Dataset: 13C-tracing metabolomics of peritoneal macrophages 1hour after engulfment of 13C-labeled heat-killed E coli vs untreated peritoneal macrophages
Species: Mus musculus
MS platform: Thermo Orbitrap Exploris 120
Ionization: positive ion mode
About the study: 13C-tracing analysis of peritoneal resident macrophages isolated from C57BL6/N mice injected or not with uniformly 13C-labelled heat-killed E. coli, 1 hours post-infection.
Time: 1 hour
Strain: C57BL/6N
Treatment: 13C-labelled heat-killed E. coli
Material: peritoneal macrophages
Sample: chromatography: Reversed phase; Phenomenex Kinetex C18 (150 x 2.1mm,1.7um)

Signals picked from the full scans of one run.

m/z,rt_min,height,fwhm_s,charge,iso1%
355.284,2.15,4.2e5,2,1,27
439.314,2.15,3.9e5,2,2,44
304.300,2.15,2.7e5,2,1,25
416.373,2.15,1.8e5,2,-,-
813.621,2.15,1.8e5,19,-,-
498.400,2.15,1.1e5,5,-,-
327.337,2.15,1.0e5,1,-,-
253.216,2.15,9.6e4,25,-,-
429.261,2.15,7.9e4,1,-,-
436.363,2.15,7.8e4,1,-,-
732.589,2.15,7.0e4,7,-,-
809.589,2.15,1.1e6,18,-,-
772.543,2.15,5.8e5,2,1,42
718.575,2.15,4.4e5,17,1,44
419.778,2.15,4.2e5,2,2,42
816.568,2.15,3.1e5,2,1,44
422.256,2.15,3.1e5,1,2,43
250.119,2.15,2.9e5,2,-,-
773.589,2.15,2.6e5,17,-,-
397.765,2.15,2.5e5,2,-,-
408.332,2.15,2.5e5,2,-,-
736.577,2.15,2.4e5,22,-,-
821.524,2.15,2.3e5,2,1,59
417.301,2.15,2.2e5,1,-,-
137.133,2.15,2.2e5,2,-,-
763.603,2.15,1.8e5,9,-,-
342.337,2.15,1.8e5,1,-,-
797.626,2.15,1.8e5,15,-,-
454.374,2.15,1.4e5,4,-,-
445.233,2.15,1.4e5,2,-,-
305.172,2.15,1.3e5,1,-,-
503.356,2.15,1.2e5,5,-,-
776.639,2.15,1.0e5,17,-,-
251.164,2.15,1.0e5,1,-,-
367.209,2.15,8.6e4,1,-,-
349.295,2.15,8.0e4,5,-,-
810.601,2.16,1.2e6,26,1,48
784.586,2.16,1.0e6,20,-,-
768.590,2.16,6.4e5,16,-,-
794.606,2.16,6.0e5,17,-,-
777.498,2.16,4.9e5,2,1,39
834.601,2.16,4.8e5,15,-,-
747.609,2.16,4.8e5,19,1,31
806.570,2.16,4.6e5,21,-,-
440.410,2.16,3.2e5,1,-,-
400.243,2.16,2.8e5,2,-,-
792.591,2.16,2.8e5,15,1,52
837.620,2.16,2.1e5,15,-,-
459.329,2.16,1.9e5,5,-,-
86.953,2.16,1.8e5,13,-,-
773.625,2.16,1.7e5,13,-,-
383.259,2.16,1.6e5,3,-,-
742.574,2.16,1.2e5,9,-,-
822.636,2.16,1.1e5,14,1,60
333.204,2.16,9.5e4,11,-,-
510.488,2.16,7.3e4,5,-,-
448.290,2.16,7.1e4,5,-,-
415.254,2.16,6.5e4,1,-,-
84.398,2.16,6.2e4,12,-,-
728.517,2.16,9.6e5,2,1,45
309.326,2.16,7.4e5,2,1,19
733.472,2.16,7.0e5,2,1,38
528.309,2.16,2.6e5,3,1,30
520.509,2.16,1.9e5,17,-,-
820.623,2.16,1.9e5,14,1,64
415.303,2.16,1.7e5,6,-,-
371.277,2.16,1.6e5,3,-,-
212.201,2.16,1.6e5,2,-,-
410.348,2.16,1.5e5,3,-,-
742.538,2.16,1.3e5,13,-,-
256.227,2.16,1.3e5,2,-,-
371.227,2.16,1.3e5,2,-,-
378.230,2.16,1.2e5,1,-,-
209.190,2.16,1.0e5,1,-,-
327.251,2.16,8.9e4,2,-,-
428.270,2.16,7.6e4,2,-,-
532.470,2.16,7.6e4,5,-,-
478.293,2.16,7.1e4,2,-,-
712.521,2.16,6.7e4,1,-,-
344.289,2.16,6.5e4,2,-,-
684.490,2.16,1.2e6,2,1,38
689.445,2.16,1.0e6,2,1,40
360.362,2.16,3.6e5,2,-,-
283.175,2.16,2.2e5,4,-,-
327.201,2.16,1.8e5,4,-,-
111.522,2.16,1.4e5,3,-,-
740.557,2.16,1.3e5,14,-,-
161.082,2.16,9.5e4,2,-,-
183.138,2.16,9.1e4,6,-,-
363.251,2.16,8.5e4,4,-,-
704.524,2.16,8.0e4,4,-,-
369.366,2.16,7.5e4,3,-,-
780.552,2.17,8.4e5,16,-,-
371.358,2.17,5.8e5,10,-,-
484.378,2.17,4.5e5,1,1,29
836.617,2.17,3.7e5,19,-,-
367.332,2.17,1.1e5,1,-,-
251.200,2.17,8.2e4,2,-,-
754.537,2.17,1.1e6,16,-,-
191.143,2.17,1.1e6,2,1,14
